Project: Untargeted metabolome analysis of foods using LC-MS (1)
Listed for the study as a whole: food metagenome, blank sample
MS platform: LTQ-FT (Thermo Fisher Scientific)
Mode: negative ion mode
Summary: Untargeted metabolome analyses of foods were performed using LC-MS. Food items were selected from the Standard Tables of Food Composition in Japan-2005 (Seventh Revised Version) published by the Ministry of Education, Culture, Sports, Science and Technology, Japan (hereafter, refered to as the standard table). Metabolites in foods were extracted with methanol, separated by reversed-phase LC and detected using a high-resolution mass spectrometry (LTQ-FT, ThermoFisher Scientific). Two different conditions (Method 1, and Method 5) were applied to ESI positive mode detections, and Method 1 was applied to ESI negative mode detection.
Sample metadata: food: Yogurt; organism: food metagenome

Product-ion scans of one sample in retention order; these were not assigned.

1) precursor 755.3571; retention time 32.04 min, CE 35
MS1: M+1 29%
240.048 6
337.276 6
452.219 13
470.211 8
503.363 4
510.269 12
527.287 21
539.500 17
554.430 16
571.335 100
636.307 71
654.510 37
676.399 6
693.395 22
694.430 42
711.442 84
720.531 6
725.522 5
737.362 46
738.344 57

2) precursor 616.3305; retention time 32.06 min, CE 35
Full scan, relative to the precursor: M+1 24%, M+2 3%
542.482 4
555.353 4
572.383 100

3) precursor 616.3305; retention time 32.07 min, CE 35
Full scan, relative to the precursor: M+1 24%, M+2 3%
555.414 4
572.445 100
573.416 25
599.386 5

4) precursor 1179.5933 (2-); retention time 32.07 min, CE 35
986.737 5
993.525 5
1008.805 24
1017.775 36
1028.799 5
1029.573 8
1030.221 5
1038.781 9
1049.726 7
1050.787 15
1058.772 12
1059.762 9
1071.807 23
1080.739 100
1089.603 59
1090.214 22
1148.532 8
1149.210 7
1157.839 5
1161.738 4

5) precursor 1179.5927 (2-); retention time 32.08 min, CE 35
993.636 5
1008.525 14
1009.178 14
1017.549 17
1018.226 20
1028.717 4
1029.820 12
1038.825 13
1049.818 6
1050.770 15
1058.873 12
1059.860 9
1067.822 5
1071.868 22
1072.648 5
1080.931 100
1089.864 73
1090.715 8
1149.297 5

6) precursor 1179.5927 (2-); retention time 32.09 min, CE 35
993.650 7
1008.519 28
1017.564 43
1023.482 4
1028.548 6
1029.585 13
1038.581 12
1049.657 8
1050.591 18
1058.623 18
1059.574 9
1071.528 25
1080.562 100
1089.595 74
1107.552 5
1148.568 10
1149.501 5
1157.709 4
1161.913 4

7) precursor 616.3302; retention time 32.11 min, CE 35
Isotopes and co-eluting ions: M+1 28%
542.456 4
555.450 4
572.410 100

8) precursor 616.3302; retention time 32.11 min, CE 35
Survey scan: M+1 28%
555.428 4
572.375 100
573.387 29
599.357 5

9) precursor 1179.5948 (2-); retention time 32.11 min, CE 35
986.862 4
993.594 5
1008.896 26
1017.716 34
1023.512 4
1029.553 10
1030.213 5
1038.828 12
1041.354 4
1049.905 7
1050.817 15
1058.636 12
1059.461 7
1071.813 24
1080.791 100
1089.784 90
1148.725 10
1948.096 21

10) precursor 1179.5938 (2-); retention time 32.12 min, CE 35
986.623 5
993.519 5
1008.603 29
1017.572 35
1023.195 5
1028.559 5
1029.640 14
1038.498 13
1041.560 7
1049.560 10
1050.577 17
1058.457 13
1059.559 7
1067.560 7
1071.631 24
1080.550 100
1081.183 5
1089.584 81
1148.542 9
1149.611 5
1157.672 5
1998.001 6

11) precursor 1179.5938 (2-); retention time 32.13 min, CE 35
987.081 5
993.566 6
1008.537 22
1009.312 18
1017.889 45
1018.784 5
1019.698 4
1029.552 6
1030.287 7
1038.425 7
1039.131 7
1049.918 5
1050.862 22
1051.664 5
1058.525 10
1059.364 15
1060.129 5
1068.107 4
1071.487 13
1072.265 25
1080.573 64
1081.260 88
1089.861 100
1090.614 14
1107.394 4
1148.852 10
1149.606 7
1157.864 6

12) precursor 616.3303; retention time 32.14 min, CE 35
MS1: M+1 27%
572.396 100
573.407 29
599.347 5

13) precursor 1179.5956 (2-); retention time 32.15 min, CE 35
993.578 6
1008.553 29
1017.608 32
1023.453 4
1028.528 5
1029.571 12
1038.569 9
1049.625 7
1050.567 13
1058.557 14
1059.573 7
1067.664 5
1071.541 20
1080.537 100
1089.655 77
1148.481 8
1157.564 6

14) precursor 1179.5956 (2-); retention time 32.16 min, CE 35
993.619 5
1008.504 18
1009.180 17
1017.543 17
1018.219 19
1028.855 5
1029.926 11
1038.470 7
1039.240 6
1049.640 4
1050.507 11
1051.375 10
1058.762 15
1059.846 10
1067.859 5
1071.856 24
1080.795 100
1081.604 19
1089.596 51
1090.213 53
1148.591 4
1149.486 6

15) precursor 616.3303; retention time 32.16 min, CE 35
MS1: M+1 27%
556.400 4
572.583 11
573.415 100
574.383 29
599.460 5
600.354 5

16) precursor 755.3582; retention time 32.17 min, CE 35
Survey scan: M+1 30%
240.194 8
337.186 8
452.375 11
470.454 9
510.317 8
527.335 20
539.319 9
554.441 18
571.348 100
618.344 7
636.373 68
654.477 40
693.410 27
694.434 38
711.377 90
720.405 4
733.145 5
737.352 54
738.431 58

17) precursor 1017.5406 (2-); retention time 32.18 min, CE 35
781.545 19
782.664 4
878.534 4
931.532 4
949.537 6
955.780 5
964.490 5
965.096 6
977.556 13
978.253 12
986.807 100
993.512 21
994.532 6
995.563 16
996.181 14
999.875 31
1023.564 7

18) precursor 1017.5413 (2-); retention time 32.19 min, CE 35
781.589 18
878.590 7
931.521 5
949.620 8
955.528 5
960.078 7
964.682 10
975.431 5
977.639 27
986.589 100
987.230 7
993.485 27
995.562 24
999.701 40
1023.584 12

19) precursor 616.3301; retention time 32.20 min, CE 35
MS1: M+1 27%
572.720 18
573.445 100
574.500 24
600.316 5

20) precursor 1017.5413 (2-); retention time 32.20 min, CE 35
781.577 18
782.685 9
878.463 6
949.573 8
955.821 6
960.479 5
965.253 9
977.531 12
978.250 25
986.602 50
987.268 100
993.520 28
994.533 16
995.850 31
996.701 6
999.535 13
1000.247 38
1008.596 10
1023.500 6
1024.550 6
1953.793 9

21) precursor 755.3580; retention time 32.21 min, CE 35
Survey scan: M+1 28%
337.192 6
355.307 5
452.375 12
470.350 9
509.694 5
510.444 8
527.288 15
539.349 15
553.501 4
554.366 16
571.420 100
636.373 68
654.389 40
676.396 5
693.410 28
694.304 27
711.368 79
720.496 5
737.409 49
738.436 40

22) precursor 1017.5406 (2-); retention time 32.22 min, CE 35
781.523 16
782.627 4
949.558 7
955.811 6
977.831 23
986.788 100
993.509 21
994.517 8
995.823 27
999.511 13
1000.151 21
1023.464 6
1979.977 19

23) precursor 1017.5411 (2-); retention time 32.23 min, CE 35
781.551 20
878.474 6
931.499 5
949.518 9
955.489 5
960.065 4
964.520 7
977.626 25
986.682 100
993.531 32
995.646 26
999.682 31
1023.533 10
1985.791 11

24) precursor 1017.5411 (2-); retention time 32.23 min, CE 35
781.507 16
782.572 6
949.532 6
955.844 6
960.352 4
965.215 6
977.531 9
978.226 19
986.860 100
987.633 23
993.482 22
994.548 12
995.843 27
996.633 5
999.834 32
1000.728 11
1008.706 9
1023.454 4
1024.554 5

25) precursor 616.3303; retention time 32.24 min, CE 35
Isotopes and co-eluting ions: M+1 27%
556.451 4
572.515 11
573.439 100
574.464 23
599.515 5
600.379 4

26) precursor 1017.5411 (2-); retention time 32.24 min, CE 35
781.564 8
782.574 7
938.930 4
956.245 5
965.067 4
965.757 5
978.060 14
978.692 17
987.400 100
988.203 12
993.533 14
994.511 15
995.928 18
996.752 18
1000.350 33
1001.099 5
1009.043 9
1024.565 4

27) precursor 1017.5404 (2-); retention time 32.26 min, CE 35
781.549 17
878.429 5
931.480 4
949.502 7
955.777 6
960.266 4
964.530 6
965.276 4
975.479 4
977.765 26
986.852 100
987.549 4
993.503 24
994.543 7
995.762 29
999.816 36
1023.602 5

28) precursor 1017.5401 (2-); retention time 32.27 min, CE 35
781.522 18
878.552 5
949.610 10
964.523 12
975.382 5
977.599 29
986.640 100
993.492 33
995.614 26
999.741 30
1023.622 10

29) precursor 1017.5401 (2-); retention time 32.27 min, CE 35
781.561 14
782.577 8
949.523 5
950.533 4
955.954 5
964.745 8
965.625 5
977.583 11
978.288 16
986.867 100
987.621 33
993.522 24
994.573 10
995.876 32
996.693 5
999.823 30
1000.661 13
1008.751 9
1023.684 5
1974.349 10

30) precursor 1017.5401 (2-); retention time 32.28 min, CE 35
781.567 8
782.576 7
950.483 4
956.265 5
960.729 5
965.113 6
978.269 27
987.387 100
993.544 12
994.545 13
996.007 19
996.771 9
1000.269 32
1001.258 7
1009.214 9

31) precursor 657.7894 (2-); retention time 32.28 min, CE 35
571.348 7
591.837 9
592.493 5
593.517 9
605.005 8
614.047 68
626.878 9
627.495 5
635.869 100
636.485 37
648.923 4

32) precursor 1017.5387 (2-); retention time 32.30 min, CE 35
781.578 9
782.585 8
938.690 5
950.583 4
956.225 7
965.004 5
965.738 5
978.044 15
978.713 17
987.316 100
988.236 12
993.517 13
994.525 17
995.931 24
996.701 12
1000.056 20
1000.724 22
1009.089 10
1024.534 4

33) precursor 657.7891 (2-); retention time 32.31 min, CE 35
549.547 6
571.456 11
592.011 15
593.552 8
605.129 8
614.052 72
626.990 14
635.860 100
636.491 37

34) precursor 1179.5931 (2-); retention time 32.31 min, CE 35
1009.342 23
1018.207 39
1028.787 4
1029.890 8
1030.532 6
1039.166 13
1050.028 4
1051.192 18
1058.991 6
1059.922 12
1068.039 4
1072.050 15
1072.814 13
1081.260 100
1082.198 9
1090.269 91
1091.143 6
1149.269 10
1158.211 6

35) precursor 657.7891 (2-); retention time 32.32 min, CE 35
571.364 6
592.122 9
593.513 8
605.083 6
614.070 47
627.068 9
636.071 100
636.936 5

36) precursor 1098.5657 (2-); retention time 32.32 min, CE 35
986.910 9
995.768 6
999.803 6
1008.747 88
1017.518 100
1018.186 51
1029.859 8
1038.569 9
1039.196 7
1044.775 33
1053.754 35
1080.711 12
1996.540 5

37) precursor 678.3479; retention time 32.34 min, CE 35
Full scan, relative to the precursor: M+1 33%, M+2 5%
409.333 8
660.364 100

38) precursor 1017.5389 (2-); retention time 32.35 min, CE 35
781.575 6
782.608 6
783.595 5
956.709 6
965.774 7
978.720 22
987.724 100
988.751 5
993.539 10
994.521 12
995.493 8
996.581 22
997.348 11
1000.552 23
1001.212 16
1009.578 10

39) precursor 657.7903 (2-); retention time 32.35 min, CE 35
571.597 8
592.101 11
593.590 6
605.012 5
614.066 52
627.067 9
636.035 100

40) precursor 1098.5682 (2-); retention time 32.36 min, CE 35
986.680 6
995.772 5
1008.525 42
1009.234 13
1017.732 100
1029.450 5
1038.701 8
1044.679 24
1053.812 27
1080.489 4

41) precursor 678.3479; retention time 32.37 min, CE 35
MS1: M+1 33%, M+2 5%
409.336 9
660.398 100
661.379 46

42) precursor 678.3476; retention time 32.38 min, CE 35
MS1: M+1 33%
409.369 11
660.362 100

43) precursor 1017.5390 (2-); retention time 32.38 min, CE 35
781.581 6
782.575 9
783.533 7
939.404 6
956.886 7
961.451 6
965.960 9
977.589 5
978.851 33
979.734 5
987.580 47
988.217 100
993.582 12
994.582 20
995.557 13
996.847 37
1000.831 35
1001.548 17
1009.763 13
1025.517 5

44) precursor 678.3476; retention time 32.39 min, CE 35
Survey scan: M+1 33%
409.296 10
660.357 100
661.366 33

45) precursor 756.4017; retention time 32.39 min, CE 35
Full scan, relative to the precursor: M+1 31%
468.362 5
496.402 14
513.533 5
571.308 9
582.462 9
600.443 12
624.471 100
636.428 5
642.591 7
711.417 6
714.552 19
720.452 4
721.469 5
722.536 6
737.550 6
738.441 33
739.446 29

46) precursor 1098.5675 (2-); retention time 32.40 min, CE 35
986.630 5
1008.750 59
1017.731 100
1029.506 5
1038.824 11
1044.526 14
1045.131 10
1053.594 20
1054.197 6
1080.927 5

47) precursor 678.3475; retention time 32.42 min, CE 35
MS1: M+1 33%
409.396 9
660.344 100

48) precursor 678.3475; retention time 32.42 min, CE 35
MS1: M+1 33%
409.368 9
660.405 100
661.324 31

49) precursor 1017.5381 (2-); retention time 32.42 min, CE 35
781.590 8
782.590 9
783.577 7
956.501 7
961.198 6
965.484 7
966.257 5
978.793 34
987.586 100
988.223 51
993.589 12
994.586 16
995.578 13
996.742 37
1000.561 24
1001.196 24
1009.641 13

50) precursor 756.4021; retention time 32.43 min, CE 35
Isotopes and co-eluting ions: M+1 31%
468.299 6
479.362 5
496.489 14
513.496 4
571.353 4
582.355 8
600.453 12
624.434 100
642.494 7
714.505 19
720.467 5
721.405 5
738.511 29
739.458 29

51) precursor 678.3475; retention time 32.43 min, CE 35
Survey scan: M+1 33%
409.349 4
410.298 5
661.383 100
662.371 65
